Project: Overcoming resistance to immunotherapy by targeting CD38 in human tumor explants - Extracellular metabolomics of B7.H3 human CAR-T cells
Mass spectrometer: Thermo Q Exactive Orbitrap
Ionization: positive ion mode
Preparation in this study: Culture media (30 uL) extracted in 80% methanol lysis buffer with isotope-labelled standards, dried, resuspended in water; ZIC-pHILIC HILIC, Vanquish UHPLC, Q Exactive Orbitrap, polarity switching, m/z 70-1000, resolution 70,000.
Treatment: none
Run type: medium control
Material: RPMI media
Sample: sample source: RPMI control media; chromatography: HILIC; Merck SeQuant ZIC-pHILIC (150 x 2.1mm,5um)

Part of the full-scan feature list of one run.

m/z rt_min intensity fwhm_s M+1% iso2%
197.092 8.99 8.6e5 14 - -
499.182 8.99 8.2e5 8 - -
258.156 8.99 6.4e5 9 - -
118.066 8.99 5.7e5 11 - -
74.096 8.99 4.3e5 9 - -
190.119 9.01 1.4e6 11 - -
230.096 9.01 8.8e5 13 - -
149.071 9.01 8.0e5 27 - -
488.179 9.01 7.6e5 8 - -
137.071 9.01 5.6e5 16 - -
202.083 9.01 4.7e5 13 - -
254.102 9.01 4.4e5 16 - -
250.092 9.01 3.9e5 11 - -
500.179 9.03 2.8e6 9 - -
296.098 9.03 2.0e6 11 - -
97.029 9.03 8.5e5 31 - -
141.066 9.03 5.2e5 8 - -
148.043 9.05 1.5e6 11 - -
369.088 9.05 1.1e6 9 - -
215.103 9.05 8.3e5 16 - -
239.017 9.05 7.7e5 15 - -
318.079 9.05 7.3e5 10 - -
376.090 9.05 6.4e5 8 - -
129.061 9.05 5.8e5 8 - -
263.074 9.05 4.4e5 9 - -
131.082 9.05 4.4e5 8 - -
270.097 9.05 3.4e5 14 - -
273.108 9.07 3.3e6 11 14 -
174.076 9.07 2.7e6 16 - -
372.131 9.07 2.4e6 9 18 -
377.086 9.07 1.9e6 10 - -
275.087 9.07 1.1e6 10 - -
408.079 9.07 1.1e6 13 - -
188.092 9.07 1.0e6 25 - -
280.043 9.07 9.7e5 16 - -
237.108 9.07 9.2e5 11 - -
458.168 9.07 9.1e5 9 - -
419.081 9.07 8.4e5 11 - -
225.087 9.07 7.3e5 13 - -
123.055 9.07 6.0e5 21 - -
